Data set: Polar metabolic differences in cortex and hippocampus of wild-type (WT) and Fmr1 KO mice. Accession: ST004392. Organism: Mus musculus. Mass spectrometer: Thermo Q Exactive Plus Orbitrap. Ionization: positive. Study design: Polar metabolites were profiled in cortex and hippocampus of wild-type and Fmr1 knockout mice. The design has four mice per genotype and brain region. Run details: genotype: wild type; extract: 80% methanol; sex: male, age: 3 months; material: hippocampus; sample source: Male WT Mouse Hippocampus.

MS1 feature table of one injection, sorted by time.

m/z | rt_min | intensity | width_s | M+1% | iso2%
140.011 | 3.70 | 7.0e4 | 40 | - | -
199.169 | 3.70 | 5.6e4 | 59 | - | -
129.066 | 3.70 | 3.7e4 | 16 | - | -
141.102 | 3.70 | 3.3e4 | 10 | - | -
92.037 | 3.73 | 4.9e5 | 80 | - | -
279.093 | 3.73 | 3.7e5 | 12 | - | -
121.040 | 3.73 | 1.5e5 | 30 | - | -
240.142 | 3.73 | 1.2e5 | 64 | - | -
286.958 | 3.73 | 9.5e4 | 146 | - | -
113.071 | 3.73 | 8.6e4 | 22 | - | -
273.070 | 3.73 | 8.3e4 | 25 | - | -
232.142 | 3.73 | 5.7e4 | 25 | - | -
258.243 | 3.73 | 5.2e4 | 39 | - | -
172.146 | 3.73 | 4.8e4 | 51 | - | -
276.126 | 3.73 | 4.8e4 | 25 | - | -
257.149 | 3.73 | 4.6e4 | 25 | - | -
155.107 | 3.73 | 4.5e4 | 30 | - | -
208.133 | 3.73 | 4.2e4 | 22 | - | -
129.070 | 3.73 | 3.8e4 | 32 | - | -
100.112 | 3.75 | 5.3e5 | 7 | - | -
72.081 | 3.75 | 4.0e5 | 9 | - | -
142.086 | 3.75 | 2.4e5 | 35 | - | -
278.038 | 3.75 | 1.7e5 | 9 | - | -
212.104 | 3.75 | 1.2e5 | 25 | - | -
189.123 | 3.75 | 1.1e5 | 75 | - | -
154.061 | 3.75 | 8.1e4 | 29 | - | -
290.074 | 3.75 | 7.9e4 | 7 | - | -
81.034 | 3.75 | 6.4e4 | 29 | - | -
183.101 | 3.75 | 6.0e4 | 23 | - | -
306.111 | 3.75 | 5.3e4 | 42 | - | -
97.065 | 3.75 | 4.5e4 | 38 | - | -
126.128 | 3.75 | 4.0e4 | 25 | - | -
138.128 | 3.75 | 3.7e4 | 12 | - | -
140.107 | 3.75 | 3.4e4 | 16 | - | -
151.061 | 3.77 | 1.9e5 | 29 | - | -
124.039 | 3.77 | 6.0e4 | 46 | - | -
269.121 | 3.77 | 6.0e4 | 9 | - | -
251.200 | 3.77 | 5.5e4 | 51 | - | -
175.131 | 3.77 | 5.0e4 | 42 | - | -
140.143 | 3.77 | 3.7e4 | 12 | - | -
941.973 | 3.77 | 3.4e4 | 10 | - | -
200.143 | 3.80 | 1.2e5 | 19 | - | -
277.199 | 3.80 | 1.1e5 | 72 | - | -
110.097 | 3.80 | 4.6e4 | 13 | - | -
213.185 | 3.80 | 4.0e4 | 26 | - | -
229.236 | 3.80 | 3.8e4 | 10 | - | -
168.066 | 3.82 | 5.0e5 | 22 | - | -
268.062 | 3.82 | 9.8e4 | 13 | - | -
948.328 | 3.82 | 6.3e4 | 27 | - | -
218.211 | 3.82 | 5.2e4 | 20 | - | -
186.185 | 3.82 | 4.4e4 | 26 | - | -
708.510 | 3.82 | 4.3e4 | 25 | - | -
920.997 | 3.82 | 4.2e4 | 9 | - | -
119.086 | 3.85 | 5.0e5 | 13 | - | -
272.078 | 3.85 | 1.9e5 | 30 | - | -
312.130 | 3.85 | 1.3e5 | 23 | - | -
180.088 | 3.85 | 9.8e4 | 16 | - | -
118.082 | 3.85 | 5.2e4 | 7 | - | -
88.113 | 3.85 | 4.0e4 | 16 | - | -
178.072 | 3.85 | 3.0e4 | 10 | - | -
240.102 | 3.87 | 1.5e5 | 20 | - | -
118.123 | 3.87 | 9.7e4 | 33 | - | -
222.112 | 3.87 | 5.8e4 | 14 | - | -
139.087 | 3.87 | 4.5e4 | 20 | - | -
79.022 | 3.87 | 4.4e4 | 12 | - | -
230.248 | 3.89 | 2.0e5 | 49 | - | -
259.165 | 3.89 | 1.5e5 | 79 | - | -
136.112 | 3.89 | 6.7e4 | 17 | - | -
169.069 | 3.89 | 6.3e4 | 16 | - | -
109.051 | 3.89 | 5.5e4 | 12 | - | -
167.082 | 3.89 | 5.0e4 | 25 | - | -
269.161 | 3.89 | 4.8e4 | 36 | - | -
185.092 | 3.89 | 4.5e4 | 16 | - | -
206.154 | 3.89 | 4.4e4 | 12 | - | -
435.166 | 3.92 | 1.2e5 | 19 | - | -
133.076 | 3.92 | 7.7e4 | 27 | - | -
295.104 | 3.92 | 7.5e4 | 29 | - | -
109.101 | 3.92 | 7.5e4 | 56 | - | -
286.238 | 3.92 | 6.0e4 | 46 | - | -
165.139 | 3.92 | 5.7e4 | 27 | - | -
151.087 | 3.92 | 5.3e4 | 16 | - | -
136.087 | 3.92 | 4.9e4 | 14 | - | -
194.154 | 3.92 | 4.3e4 | 23 | - | -
107.086 | 3.92 | 3.8e4 | 16 | - | -
87.092 | 3.94 | 1.3e5 | 54 | - | -
159.075 | 3.94 | 6.3e4 | 10 | - | -
268.076 | 3.97 | 2.4e5 | 13 | - | -
269.122 | 3.97 | 1.2e5 | 10 | - | -
83.086 | 3.97 | 7.8e4 | 85 | - | -
122.060 | 3.97 | 5.5e4 | 30 | - | -
224.092 | 3.97 | 4.9e4 | 14 | - | -
166.123 | 3.97 | 4.5e4 | 7 | - | -
123.117 | 3.97 | 4.0e4 | 39 | - | -
73.028 | 3.97 | 3.6e4 | 9 | - | -
267.960 | 3.99 | 1.4e5 | 26 | - | -
268.067 | 3.99 | 1.3e5 | 13 | - | -
191.164 | 3.99 | 8.2e4 | 12 | - | -
187.096 | 3.99 | 4.2e4 | 19 | - | -
188.107 | 4.01 | 4.3e4 | 30 | - | -
293.104 | 4.04 | 1.6e5 | 23 | - | -
169.061 | 4.04 | 9.6e4 | 39 | - | -
156.102 | 4.04 | 9.1e4 | 56 | - | -
137.046 | 4.04 | 8.1e4 | 45 | - | -
558.561 | 4.04 | 5.3e4 | 12 | - | -
150.112 | 4.06 | 3.6e5 | 23 | - | -
531.532 | 4.06 | 1.5e5 | 20 | - | -
485.289 | 4.06 | 6.4e4 | 30 | - | -
188.129 | 4.06 | 6.2e4 | 56 | - | -
179.120 | 4.06 | 5.5e4 | 23 | - | -
285.200 | 4.06 | 5.1e4 | 49 | - | -
268.132 | 4.09 | 3.5e5 | 16 | - | -
236.091 | 4.09 | 1.1e5 | 20 | - | -
119.035 | 4.11 | 4.0e5 | 36 | - | -
268.076 | 4.11 | 2.0e5 | 9 | - | -
495.200 | 4.11 | 1.6e5 | 26 | - | -
213.124 | 4.11 | 6.0e4 | 13 | - | -
271.143 | 4.11 | 5.7e4 | 13 | - | -
543.186 | 4.13 | 1.4e5 | 20 | - | -
489.212 | 4.13 | 8.9e4 | 23 | - | -
124.076 | 4.13 | 8.7e4 | 20 | - | -
383.217 | 4.13 | 8.5e4 | 52 | - | -
175.131 | 4.13 | 7.9e4 | 24 | - | -
126.091 | 4.13 | 7.0e4 | 12 | - | -
92.037 | 4.16 | 5.5e5 | 196 | - | -
271.598 | 4.16 | 1.5e5 | 20 | - | -
290.086 | 4.16 | 1.4e5 | 19 | - | -
136.055 | 4.16 | 1.3e5 | 32 | - | -
400.244 | 4.16 | 7.4e4 | 30 | - | -
371.327 | 4.16 | 7.2e4 | 27 | - | -
258.243 | 4.16 | 7.2e4 | 12 | - | -
159.157 | 4.16 | 6.3e4 | 17 | - | -
119.086 | 4.18 | 5.6e5 | 12 | 13 | -
264.269 | 4.18 | 5.1e5 | 12 | - | -
183.186 | 4.18 | 4.4e5 | 9 | - | -
131.064 | 4.18 | 3.5e5 | 12 | - | -
548.540 | 4.18 | 3.5e5 | 13 | - | -
243.185 | 4.18 | 2.8e5 | 23 | - | -
371.081 | 4.18 | 2.7e5 | 32 | - | -
143.118 | 4.18 | 2.6e5 | 9 | - | -
137.107 | 4.18 | 2.4e5 | 9 | - | -
115.087 | 4.18 | 2.3e5 | 10 | - | -
200.143 | 4.18 | 2.0e5 | 10 | - | -
160.133 | 4.18 | 1.9e5 | 26 | - | -
276.180 | 4.18 | 1.8e5 | 74 | - | -
99.092 | 4.18 | 1.5e5 | 16 | - | -
110.060 | 4.18 | 1.5e5 | 23 | - | -
152.071 | 4.18 | 1.5e5 | 7 | - | -
153.139 | 4.18 | 1.4e5 | 17 | - | -
169.134 | 4.18 | 1.3e5 | 7 | - | -
85.077 | 4.18 | 1.3e5 | 10 | - | -
257.113 | 4.18 | 1.3e5 | 27 | - | -
109.076 | 4.18 | 1.3e5 | 13 | - | -
129.139 | 4.18 | 1.2e5 | 16 | - | -
178.072 | 4.18 | 1.1e5 | 13 | - | -
182.190 | 4.18 | 1.0e5 | 12 | - | -
136.076 | 4.18 | 1.0e5 | 19 | - | -
232.169 | 4.18 | 9.4e4 | 16 | - | -
86.006 | 4.18 | 9.1e4 | 4 | - | -
258.109 | 4.18 | 7.7e4 | 16 | - | -
163.075 | 4.18 | 7.3e4 | 13 | - | -
167.082 | 4.18 | 7.0e4 | 9 | - | -
268.127 | 4.21 | 3.8e5 | 27 | - | -
227.103 | 4.21 | 6.1e4 | 19 | - | -
109.051 | 4.21 | 6.0e4 | 13 | - | -
136.085 | 4.21 | 5.0e4 | 22 | - | -
170.081 | 4.23 | 3.5e5 | 40 | - | -
268.058 | 4.23 | 3.0e5 | 20 | - | -
268.153 | 4.23 | 2.2e5 | 13 | - | -
268.136 | 4.23 | 2.2e5 | 23 | - | -
268.249 | 4.23 | 1.2e5 | 30 | - | -
192.138 | 4.23 | 6.0e4 | 48 | - | -
420.331 | 4.23 | 4.6e4 | 16 | - | -
100.112 | 4.25 | 5.3e5 | 46 | - | -
72.081 | 4.25 | 5.0e5 | 30 | - | -
112.051 | 4.25 | 2.7e5 | 27 | - | -
284.961 | 4.25 | 1.3e5 | 13 | - | -
222.116 | 4.25 | 1.3e5 | 33 | - | -
95.086 | 4.25 | 7.4e4 | 134 | - | -
173.081 | 4.25 | 5.6e4 | 19 | - | -
74.061 | 4.28 | 2.0e5 | 32 | - | -
260.160 | 4.28 | 1.0e5 | 36 | - | -
219.134 | 4.28 | 9.4e4 | 36 | - | -
339.264 | 4.28 | 7.1e4 | 25 | - | -
90.038 | 4.28 | 5.9e4 | 17 | - | -
90.055 | 4.30 | 2.3e5 | 23 | - | -
137.046 | 4.30 | 1.6e5 | 7 | - | -
119.049 | 4.30 | 1.2e5 | 30 | - | -
99.056 | 4.30 | 7.2e4 | 87 | - | -
180.102 | 4.30 | 6.2e4 | 40 | - | -
128.954 | 4.33 | 1.6e5 | 37 | - | -
143.082 | 4.33 | 4.7e4 | 38 | - | -
297.242 | 4.33 | 4.4e4 | 13 | - | -
156.150 | 4.33 | 3.7e4 | 14 | - | -
148.043 | 4.35 | 9.6e4 | 29 | - | -
199.169 | 4.35 | 5.4e4 | 26 | - | -
192.160 | 4.35 | 4.0e4 | 23 | - | -
125.096 | 4.35 | 3.3e4 | 12 | - | -
141.066 | 4.37 | 5.1e5 | 7 | - | -
86.097 | 4.37 | 5.0e5 | 17 | - | -
191.048 | 4.37 | 3.5e5 | 22 | - | -
162.112 | 4.37 | 1.4e5 | 27 | - | -
220.132 | 4.37 | 8.1e4 | 36 | - | -
136.046 | 4.37 | 5.9e4 | 17 | - | -
136.112 | 4.37 | 5.9e4 | 39 | - | -
290.269 | 4.37 | 4.2e4 | 10 | - | -
137.059 | 4.40 | 5.3e5 | 39 | - | -
184.097 | 4.40 | 5.0e5 | 36 | - | -
126.066 | 4.40 | 3.4e5 | 23 | - | -
134.027 | 4.40 | 2.6e5 | 22 | - | -
127.016 | 4.40 | 2.6e5 | 348 | - | -
243.185 | 4.40 | 1.7e5 | 7 | - | -
217.118 | 4.40 | 1.0e5 | 32 | - | -
133.076 | 4.40 | 8.3e4 | 7 | - | -
108.081 | 4.40 | 5.1e4 | 10 | - | -
198.185 | 4.40 | 5.0e4 | 7 | - | -
140.053 | 4.40 | 4.6e4 | 14 | - | -
140.107 | 4.40 | 3.5e4 | 20 | - | -
220.107 | 4.42 | 1.8e5 | 29 | - | -
212.084 | 4.42 | 1.0e5 | 9 | - | -
271.092 | 4.42 | 9.8e4 | 22 | - | -
192.986 | 4.42 | 9.7e4 | 12 | - | -
228.123 | 4.42 | 6.9e4 | 52 | - | -
258.243 | 4.42 | 4.8e4 | 20 | - | -
275.083 | 4.42 | 4.5e4 | 13 | - | -
428.275 | 4.45 | 1.2e5 | 136 | - | -
920.494 | 4.45 | 8.9e4 | 13 | - | -
160.097 | 4.45 | 7.7e4 | 92 | - | -
196.133 | 4.45 | 7.1e4 | 95 | - | -
239.981 | 4.45 | 6.4e4 | 14 | - | -
285.200 | 4.45 | 5.8e4 | 25 | - | -
238.107 | 4.45 | 5.7e4 | 35 | - | -
253.216 | 4.45 | 4.6e4 | 17 | - | -
255.232 | 4.45 | 4.3e4 | 13 | - | -
530.347 | 4.45 | 4.2e4 | 14 | - | -
139.050 | 4.47 | 4.3e5 | 22 | - | -
230.138 | 4.47 | 1.1e5 | 37 | - | -
212.087 | 4.47 | 9.6e4 | 23 | - | -
113.071 | 4.47 | 7.4e4 | 27 | - | -
130.123 | 4.47 | 7.3e4 | 48 | - | -
274.273 | 4.47 | 4.7e4 | 14 | - | -
208.133 | 4.47 | 4.3e4 | 9 | - | -
220.084 | 4.47 | 4.0e4 | 14 | - | -
116.053 | 4.47 | 3.8e4 | 16 | - | -
90.055 | 4.49 | 3.4e5 | 12 | - | -
246.114 | 4.49 | 1.7e5 | 35 | - | -
136.079 | 4.49 | 6.6e4 | 20 | - | -
159.065 | 4.49 | 5.7e4 | 25 | - | -
153.066 | 4.49 | 3.6e4 | 9 | - | -
168.138 | 4.49 | 3.5e4 | 13 | - | -
121.084 | 4.52 | 3.4e5 | 7 | - | -
157.170 | 4.52 | 2.4e5 | 48 | - | -
324.091 | 4.52 | 1.4e5 | 29 | - | -
369.149 | 4.52 | 7.5e4 | 26 | - | -
152.057 | 4.52 | 6.8e4 | 20 | - | -
146.118 | 4.52 | 6.4e4 | 29 | - | -
185.100 | 4.52 | 6.2e4 | 25 | - | -
178.131 | 4.52 | 5.8e4 | 38 | - | -
116.034 | 4.52 | 5.3e4 | 27 | - | -
166.123 | 4.52 | 5.1e4 | 40 | - | -
176.093 | 4.52 | 4.1e4 | 17 | - | -
176.038 | 4.54 | 6.7e4 | 42 | - | -
140.011 | 4.54 | 6.0e4 | 52 | - | -
167.154 | 4.54 | 5.4e4 | 43 | - | -
81.070 | 4.54 | 5.3e4 | 13 | - | -
333.176 | 4.54 | 4.1e4 | 20 | - | -
156.050 | 4.54 | 3.6e4 | 10 | - | -
416.373 | 4.57 | 5.3e5 | 182 | - | -
172.112 | 4.57 | 5.3e5 | 6 | - | -
115.087 | 4.57 | 3.7e5 | 9 | - | -
103.956 | 4.57 | 3.5e5 | 9 | - | -
183.186 | 4.57 | 3.3e5 | 9 | - | -
264.268 | 4.57 | 2.4e5 | 7 | - | -
243.185 | 4.57 | 2.2e5 | 7 | - | -
200.143 | 4.57 | 2.2e5 | 9 | - | -
131.064 | 4.57 | 2.1e5 | 9 | - | -
94.066 | 4.57 | 2.0e5 | 10 | - | -
435.167 | 4.57 | 2.0e5 | 7 | - | -
138.055 | 4.57 | 1.9e5 | 10 | - | -
137.107 | 4.57 | 1.9e5 | 6 | - | -
258.074 | 4.57 | 1.7e5 | 23 | - | -
548.539 | 4.57 | 1.7e5 | 6 | - | -
129.048 | 4.57 | 1.6e5 | 10 | - | -
284.294 | 4.57 | 1.4e5 | 9 | - | -
183.095 | 4.57 | 1.3e5 | 6 | - | -
159.075 | 4.57 | 1.2e5 | 6 | - | -
256.263 | 4.57 | 1.1e5 | 51 | - | -
213.138 | 4.57 | 1.0e5 | 6 | - | -
373.321 | 4.57 | 9.7e4 | 65 | - | -
221.116 | 4.57 | 9.6e4 | 46 | - | -
129.139 | 4.57 | 9.4e4 | 32 | - | -
153.139 | 4.57 | 9.1e4 | 7 | - | -
191.085 | 4.57 | 8.3e4 | 9 | - | -
126.055 | 4.57 | 7.7e4 | 42 | - | -
229.170 | 4.57 | 6.4e4 | 6 | - | -
159.149 | 4.57 | 5.7e4 | 51 | - | -
128.143 | 4.57 | 5.6e4 | 32 | - | -
275.095 | 4.57 | 5.2e4 | 10 | - | -
151.087 | 4.57 | 5.1e4 | 13 | - | -
149.096 | 4.57 | 3.7e4 | 16 | - | -
90.055 | 4.59 | 3.4e5 | 25 | - | -
114.062 | 4.59 | 2.1e5 | 10 | - | -
325.154 | 4.59 | 1.6e5 | 20 | - | -
220.127 | 4.59 | 1.4e5 | 27 | - | -
114.063 | 4.59 | 1.3e5 | 13 | - | -
114.072 | 4.59 | 9.3e4 | 19 | - | -
128.107 | 4.59 | 8.7e4 | 66 | - | -
181.064 | 4.59 | 7.2e4 | 55 | - | -
237.196 | 4.59 | 6.0e4 | 13 | - | -
192.102 | 4.59 | 5.0e4 | 42 | - | -
152.107 | 4.59 | 4.7e4 | 19 | - | -
366.151 | 4.59 | 4.5e4 | 9 | - | -
124.040 | 4.59 | 4.2e4 | 13 | - | -
235.075 | 4.59 | 3.9e4 | 16 | - | -
144.066 | 4.61 | 3.8e5 | 22 | - | -
100.040 | 4.61 | 6.9e4 | 20 | - | -
182.048 | 4.61 | 6.2e4 | 36 | - | -
191.164 | 4.61 | 6.2e4 | 61 | - | -
219.136 | 4.61 | 5.4e4 | 9 | - | -
941.972 | 4.61 | 5.2e4 | 12 | - | -
275.075 | 4.61 | 5.2e4 | 14 | - | -
358.233 | 4.61 | 5.0e4 | 23 | - | -
125.038 | 4.61 | 4.2e4 | 17 | - | -
227.125 | 4.64 | 3.7e5 | 13 | - | -
157.097 | 4.64 | 8.4e4 | 39 | - | -
124.112 | 4.64 | 6.3e4 | 137 | - | -
180.067 | 4.64 | 5.8e4 | 10 | - | -
226.180 | 4.64 | 4.6e4 | 13 | - | -
218.150 | 4.66 | 7.7e4 | 14 | - | -
115.063 | 4.69 | 4.3e5 | 19 | - | -
178.053 | 4.69 | 3.1e5 | 29 | - | -
114.062 | 4.69 | 2.1e5 | 9 | - | -
215.139 | 4.69 | 1.6e5 | 42 | - | -
136.048 | 4.69 | 1.5e5 | 17 | - | -
174.112 | 4.69 | 8.5e4 | 48 | - | -
146.081 | 4.69 | 8.5e4 | 49 | - | -
251.070 | 4.69 | 7.2e4 | 30 | - | -
118.091 | 4.69 | 6.1e4 | 13 | - | -
86.072 | 4.69 | 5.9e4 | 14 | - | -
163.075 | 4.69 | 5.5e4 | 27 | - | -
201.123 | 4.69 | 5.1e4 | 10 | - | -
209.069 | 4.69 | 4.8e4 | 22 | - | -
114.027 | 4.69 | 4.1e4 | 14 | - | -
137.025 | 4.69 | 4.0e4 | 12 | - | -
182.009 | 4.69 | 3.9e4 | 13 | - | -
226.082 | 4.71 | 1.1e5 | 19 | - | -
170.118 | 4.71 | 5.3e4 | 36 | - | -
123.117 | 4.71 | 4.9e4 | 9 | - | -
941.471 | 4.71 | 3.6e4 | 13 | - | -
245.149 | 4.73 | 4.5e5 | 39 | 17 | -
138.103 | 4.73 | 1.0e5 | 13 | - | -
72.045 | 4.73 | 1.0e5 | 39 | - | -
279.079 | 4.73 | 6.6e4 | 16 | - | -
85.051 | 4.73 | 5.0e4 | 40 | - | -
158.165 | 4.73 | 3.7e4 | 36 | - | -
86.061 | 4.76 | 5.1e5 | 35 | - | -
144.066 | 4.76 | 4.3e5 | 25 | - | -
73.077 | 4.76 | 1.9e5 | 7 | - | -
112.076 | 4.76 | 1.4e5 | 45 | - | -
166.092 | 4.76 | 1.3e5 | 17 | - | -
126.022 | 4.76 | 1.2e5 | 13 | - | -
227.139 | 4.76 | 1.0e5 | 35 | - | -
454.119 | 4.76 | 8.4e4 | 20 | - | -
159.075 | 4.76 | 8.4e4 | 14 | - | -
169.134 | 4.76 | 5.8e4 | 29 | - | -
183.149 | 4.76 | 4.5e4 | 32 | - | -
142.063 | 4.76 | 4.4e4 | 19 | - | -
115.073 | 4.76 | 3.7e4 | 7 | - | -
100.112 | 4.78 | 5.1e5 | 37 | - | -
132.066 | 4.78 | 2.0e5 | 40 | - | -
236.073 | 4.78 | 1.2e5 | 20 | - | -
190.014 | 4.78 | 9.1e4 | 19 | - | -
105.070 | 4.78 | 7.8e4 | 32 | - | -
346.160 | 4.78 | 7.7e4 | 23 | - | -
102.047 | 4.78 | 6.9e4 | 19 | - | -
304.212 | 4.78 | 6.7e4 | 29 | - | -
222.112 | 4.78 | 6.5e4 | 27 | - | -
186.113 | 4.78 | 4.8e4 | 17 | - | -
119.086 | 4.81 | 5.3e5 | 58 | 13 | -
138.055 | 4.81 | 4.0e5 | 13 | - | -
149.060 | 4.81 | 3.8e5 | 16 | - | -
131.049 | 4.81 | 3.7e5 | 17 | - | -
107.049 | 4.81 | 2.6e5 | 23 | - | -
235.080 | 4.81 | 2.0e5 | 19 | - | -
210.050 | 4.81 | 1.7e5 | 26 | - | -
193.095 | 4.81 | 1.4e5 | 22 | - | -
456.065 | 4.81 | 1.1e5 | 13 | - | -
93.070 | 4.81 | 1.0e5 | 19 | - | -
252.048 | 4.81 | 9.7e4 | 16 | - | -
117.102 | 4.81 | 9.7e4 | 17 | - | -
190.086 | 4.81 | 8.6e4 | 23 | - | -
255.145 | 4.81 | 7.9e4 | 23 | - | -
204.087 | 4.81 | 6.4e4 | 36 | - | -
227.970 | 4.81 | 5.9e4 | 16 | - | -
404.218 | 4.81 | 5.2e4 | 14 | - | -
79.055 | 4.81 | 5.0e4 | 16 | - | -
148.076 | 4.81 | 5.0e4 | 17 | - | -
136.086 | 4.81 | 4.6e4 | 16 | - | -
200.092 | 4.81 | 4.5e4 | 16 | - | -
242.175 | 4.81 | 4.0e4 | 13 | - | -
199.186 | 4.81 | 4.0e4 | 9 | - | -
